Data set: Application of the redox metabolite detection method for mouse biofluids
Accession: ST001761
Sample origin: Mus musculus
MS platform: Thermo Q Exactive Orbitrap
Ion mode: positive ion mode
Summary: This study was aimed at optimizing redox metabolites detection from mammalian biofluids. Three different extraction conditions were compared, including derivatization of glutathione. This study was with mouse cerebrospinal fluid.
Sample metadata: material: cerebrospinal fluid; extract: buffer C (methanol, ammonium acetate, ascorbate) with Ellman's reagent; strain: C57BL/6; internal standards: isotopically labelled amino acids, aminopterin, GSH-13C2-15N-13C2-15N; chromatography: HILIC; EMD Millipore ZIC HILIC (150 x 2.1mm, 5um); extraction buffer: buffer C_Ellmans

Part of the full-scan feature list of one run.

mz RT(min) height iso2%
169.086 18.64 2.5e4 -
221.074 18.64 2.0e4 -
174.112 18.64 2.0e4 -
218.895 18.64 1.9e4 -
312.227 18.64 1.8e4 -
372.065 18.66 3.5e4 -
535.264 18.66 3.3e4 -
142.948 18.66 2.7e4 -
360.864 18.66 2.4e4 -
285.200 18.66 2.3e4 -
129.066 18.66 2.0e4 -
439.219 18.66 1.8e4 -
87.044 18.66 1.7e4 -
254.175 18.66 1.6e4 -
131.118 18.66 1.6e4 -
208.133 18.69 2.4e4 -
169.170 18.69 2.3e4 -
203.993 18.69 2.2e4 -
133.101 18.69 2.1e4 -
191.128 18.69 2.0e4 -
180.087 18.69 1.8e4 -
89.107 18.69 1.7e4 -
376.900 18.71 2.4e4 -
620.435 18.71 2.2e4 -
98.984 18.74 3.3e4 -
280.162 18.74 2.1e4 -
298.922 18.74 2.0e4 -
195.088 18.74 1.8e4 -
89.071 18.74 1.8e4 -
438.840 18.76 4.0e4 -
499.204 18.76 2.6e4 -
482.404 18.76 2.5e4 -
166.046 18.76 2.0e4 -
526.430 18.76 2.0e4 -
392.287 18.76 1.9e4 -
468.389 18.76 1.8e4 -
198.962 18.76 1.8e4 -
195.138 18.76 1.7e4 -
145.122 18.76 1.7e4 -
227.200 18.76 1.6e4 -
438.378 18.76 1.6e4 -
201.160 18.76 1.6e4 -
119.040 18.79 6.0e4 -
183.168 18.79 2.4e4 -
322.294 18.79 2.1e4 -
140.959 18.79 1.7e4 -
219.983 18.81 7.0e4 -
143.081 18.81 1.9e4 -
182.024 18.81 1.9e4 -
214.032 18.86 4.2e4 -
126.055 18.86 3.1e4 -
232.042 18.89 2.4e4 -
187.180 18.89 2.1e4 -
200.951 18.89 2.0e4 -
180.003 18.89 2.0e4 -
312.899 18.89 1.9e4 -
338.894 18.89 1.8e4 -
116.071 18.89 1.8e4 -
177.112 18.89 1.7e4 -
340.915 18.91 3.2e4 -
195.983 18.91 2.5e4 -
98.984 18.94 3.2e4 -
187.096 18.94 1.7e4 -
362.897 18.96 8.6e4 -
120.024 18.96 7.9e4 -
129.091 18.96 2.4e4 -
180.102 18.96 2.1e4 -
163.112 18.96 1.6e4 -
400.856 18.99 4.3e4 -
422.864 18.99 4.0e4 -
202.068 18.99 3.4e4 -
194.154 18.99 2.0e4 -
120.972 19.02 5.2e4 -
290.884 19.02 3.3e4 -
184.920 19.02 1.8e4 -
250.891 19.04 4.4e4 -
240.930 19.04 4.2e4 -
300.897 19.04 3.7e4 -
366.868 19.04 3.4e4 -
422.838 19.04 2.5e4 -
214.939 19.04 2.2e4 -
278.268 19.04 1.9e4 -
251.046 19.04 1.9e4 -
466.827 19.04 1.9e4 -
268.893 19.07 9.3e4 -
226.936 19.07 9.3e4 -
322.879 19.07 3.6e4 -
388.850 19.07 3.6e4 -
280.911 19.07 2.7e4 -
384.879 19.07 2.6e4 -
202.933 19.07 2.1e4 -
170.117 19.07 2.1e4 -
292.908 19.09 8.7e4 -
284.920 19.09 4.6e4 -
306.902 19.09 3.5e4 -
332.162 19.09 3.1e4 -
478.838 19.09 3.0e4 -
272.914 19.09 2.3e4 -
348.878 19.09 2.3e4 -
148.025 19.09 1.9e4 -
